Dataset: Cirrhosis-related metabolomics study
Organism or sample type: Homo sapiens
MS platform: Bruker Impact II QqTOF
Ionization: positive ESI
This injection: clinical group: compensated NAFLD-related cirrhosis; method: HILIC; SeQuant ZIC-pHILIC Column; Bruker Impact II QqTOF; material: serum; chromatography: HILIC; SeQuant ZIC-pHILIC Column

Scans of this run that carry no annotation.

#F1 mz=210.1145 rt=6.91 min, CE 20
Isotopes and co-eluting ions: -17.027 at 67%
[130.1232,677]|[101.0408,1000]

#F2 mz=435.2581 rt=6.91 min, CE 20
[419.2556,311]|[339.2910,468]|[337.2727,867]|[263.2373,471]
[173.0206,268]|[155.0095,1000]|[98.9835,367]

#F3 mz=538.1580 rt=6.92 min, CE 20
[536.4068,258]|[518.3196,283]|[198.0572,1000]|[184.0713,620]
[168.1016,284]|[151.0984,474]|[104.1070,646]

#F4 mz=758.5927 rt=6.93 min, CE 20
[743.4344,94]|[739.9700,88]|[739.4641,123]|[184.0711,1000]

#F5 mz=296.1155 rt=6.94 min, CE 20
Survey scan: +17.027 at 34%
[296.1162,954]|[87.0437,1000]

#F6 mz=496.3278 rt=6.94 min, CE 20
[478.3299,52]|[185.0761,67]|[184.0720,1000]|[105.1111,41]
[104.1071,682]

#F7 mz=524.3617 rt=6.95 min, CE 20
[522.3564,317]|[506.3623,65]|[185.0763,75]|[184.0722,1000]
[105.1111,52]|[104.1072,787]

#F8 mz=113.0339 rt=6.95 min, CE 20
[70.0286,1000]

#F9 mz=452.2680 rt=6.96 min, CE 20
[435.2534,51]|[421.2713,75]|[420.2593,93]|[419.2548,447]
[418.2440,181]|[417.2411,566]|[341.3032,102]|[340.2947,119]
[339.2888,483]|[338.2793,205]|[337.2747,1000]|[313.2737,51]
[265.2531,116]|[264.2416,93]|[263.2352,434]|[245.2256,108]
[173.0191,193]|[155.0097,744]|[151.1465,47]|[149.1318,55]
[135.1158,63]|[123.1165,50]|[109.1015,114]|[98.9843,237]
[97.1013,56]|[95.0850,143]|[81.0693,115]|[69.0697,50]

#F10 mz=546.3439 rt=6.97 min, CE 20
[544.3400,1000]|[538.8312,181]|[487.2793,219]|[184.0720,923]
[104.1074,917]

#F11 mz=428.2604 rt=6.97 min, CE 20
[395.2479,40]|[394.2442,216]|[393.2400,928]|[391.2249,60]
[314.2773,223]|[313.2732,1000]|[311.2584,83]|[239.2364,123]
[173.0196,114]|[155.0089,583]|[109.1007,75]|[98.9846,143]
[95.0850,110]|[85.1006,74]|[83.0861,45]|[81.0695,45]
[71.0859,75]

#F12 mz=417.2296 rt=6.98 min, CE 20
[155.0087,1000]

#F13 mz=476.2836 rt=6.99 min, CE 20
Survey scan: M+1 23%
[459.2541,471]|[443.2524,266]|[441.2379,562]|[363.2931,462]
[361.2756,874]|[289.2502,367]|[287.2373,1000]|[269.2249,497]
[203.1779,266]|[173.0193,438]|[155.0092,351]|[104.1066,502]
[98.9844,730]

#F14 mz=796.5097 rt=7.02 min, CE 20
[496.3448,1000]

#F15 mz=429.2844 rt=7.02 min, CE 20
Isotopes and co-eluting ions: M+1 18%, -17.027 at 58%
[394.2439,219]|[393.2397,833]|[314.2767,230]|[313.2735,1000]
[239.2353,105]|[173.0198,66]|[155.0097,405]|[109.1008,55]
[98.9843,126]|[95.0859,66]|[85.1015,54]|[71.0855,81]

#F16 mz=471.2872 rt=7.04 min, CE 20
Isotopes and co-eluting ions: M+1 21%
[469.3123,180]|[394.2448,303]|[393.2415,1000]|[314.2765,255]
[313.2730,929]|[239.2365,99]|[184.0717,102]|[155.0089,506]
[104.1065,111]

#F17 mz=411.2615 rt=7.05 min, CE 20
[393.2408,456]|[313.2756,779]|[155.0092,1000]

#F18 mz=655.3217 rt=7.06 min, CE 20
[393.2390,1000]|[313.2707,354]|[113.0353,364]

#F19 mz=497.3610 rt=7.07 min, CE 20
[478.3292,65]|[185.0756,63]|[184.0719,1000]|[105.1108,51]
[104.1071,754]

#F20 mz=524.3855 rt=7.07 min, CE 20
[522.3565,403]|[506.3620,82]|[185.0753,79]|[184.0721,1000]
[105.1110,66]|[104.1071,931]|[86.0963,41]

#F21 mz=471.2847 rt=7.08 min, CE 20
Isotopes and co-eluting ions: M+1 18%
[469.3136,42]|[394.2444,232]|[393.2415,883]|[391.2224,66]
[314.2773,287]|[313.2735,1000]|[311.2576,53]|[239.2357,145]
[173.0203,71]|[155.0091,584]|[98.9857,70]|[95.0853,78]
[85.1006,49]|[81.0698,48]|[71.0855,66]

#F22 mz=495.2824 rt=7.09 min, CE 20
[478.3300,60]|[185.0759,61]|[184.0719,1000]|[105.1112,43]
[104.1071,765]|[86.0964,44]

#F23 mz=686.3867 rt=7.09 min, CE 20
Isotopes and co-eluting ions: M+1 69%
[627.3616,235]|[626.3549,546]|[433.3156,314]|[432.3101,897]
[431.2970,223]|[430.2982,612]|[415.3004,303]|[414.2996,1000]
[184.0716,481]

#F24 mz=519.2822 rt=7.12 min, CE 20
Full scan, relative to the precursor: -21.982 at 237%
[504.3436,87]|[459.2461,66]|[363.2899,50]|[361.2745,49]
[287.2373,84]|[185.0759,61]|[184.0721,928]|[173.0200,52]
[104.1072,1000]|[86.0962,46]

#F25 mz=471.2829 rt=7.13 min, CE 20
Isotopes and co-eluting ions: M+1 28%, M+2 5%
[394.2448,221]|[393.2410,1000]|[391.2254,50]|[314.2779,199]
[313.2743,844]|[311.2580,63]|[239.2365,143]|[184.0732,45]
[173.0194,65]|[155.0094,526]|[109.1013,41]|[98.9841,59]
[95.0857,74]|[71.0854,53]

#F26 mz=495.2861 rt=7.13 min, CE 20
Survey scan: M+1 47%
[478.3310,75]|[185.0761,67]|[184.0723,1000]|[105.1112,47]
[104.1072,798]

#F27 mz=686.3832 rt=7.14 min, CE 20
[627.3632,252]|[626.3444,379]|[450.3208,290]|[433.3143,403]
[432.3075,653]|[430.2949,357]|[415.3042,312]|[414.3000,1000]
[184.0713,354]

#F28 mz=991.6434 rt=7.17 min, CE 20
[497.3432,293]|[496.3407,1000]

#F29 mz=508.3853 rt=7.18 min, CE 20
[184.0723,371]|[104.1073,1000]

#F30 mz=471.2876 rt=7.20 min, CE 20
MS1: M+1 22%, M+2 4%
[395.2484,51]|[394.2442,229]|[393.2413,929]|[391.2258,55]
[314.2779,190]|[313.2743,1000]|[311.2594,70]|[239.2357,139]
[173.0202,94]|[155.0092,539]|[98.9842,68]|[95.0860,74]
[81.0699,42]

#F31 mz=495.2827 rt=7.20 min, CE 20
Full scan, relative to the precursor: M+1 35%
[478.3298,76]|[185.0758,68]|[184.0722,1000]|[155.0092,42]
[105.1109,48]|[104.1072,831]|[86.0961,42]

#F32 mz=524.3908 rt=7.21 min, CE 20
[522.3560,349]|[506.3617,65]|[185.0758,71]|[184.0719,1000]
[105.1115,63]|[104.1072,854]|[86.0963,48]

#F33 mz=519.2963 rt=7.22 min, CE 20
[504.3450,96]|[459.2531,52]|[363.2885,63]|[361.2753,72]
[287.2370,88]|[184.0720,1000]|[173.0190,43]|[104.1074,791]
[98.9849,49]

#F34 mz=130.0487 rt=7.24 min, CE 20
[73.0649,1000]

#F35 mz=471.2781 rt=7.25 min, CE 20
[469.3159,40]|[394.2455,206]|[393.2411,1000]|[391.2268,59]
[314.2769,169]|[313.2738,974]|[311.2584,53]|[239.2366,167]
[173.0198,79]|[155.0096,545]|[109.1013,42]|[98.9844,68]
[95.0859,53]|[85.1011,43]|[71.0861,43]

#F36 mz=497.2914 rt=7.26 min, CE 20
[478.3294,65]|[185.0759,76]|[184.0720,1000]|[105.1109,50]
[104.1072,793]|[86.0964,43]

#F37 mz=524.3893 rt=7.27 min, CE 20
[522.3563,375]|[506.3599,75]|[185.0763,81]|[184.0720,1000]
[105.1114,57]|[104.1072,999]|[86.0965,52]

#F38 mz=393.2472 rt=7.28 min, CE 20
[155.0089,1000]

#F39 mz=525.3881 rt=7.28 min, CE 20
[523.3594,118]|[522.3574,57]|[506.3614,85]|[185.0759,97]
[184.0720,1000]|[105.1108,68]|[104.1071,884]

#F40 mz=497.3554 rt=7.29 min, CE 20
[478.3296,76]|[185.0758,70]|[184.0721,1000]|[105.1110,60]
[104.1071,858]|[86.0962,45]
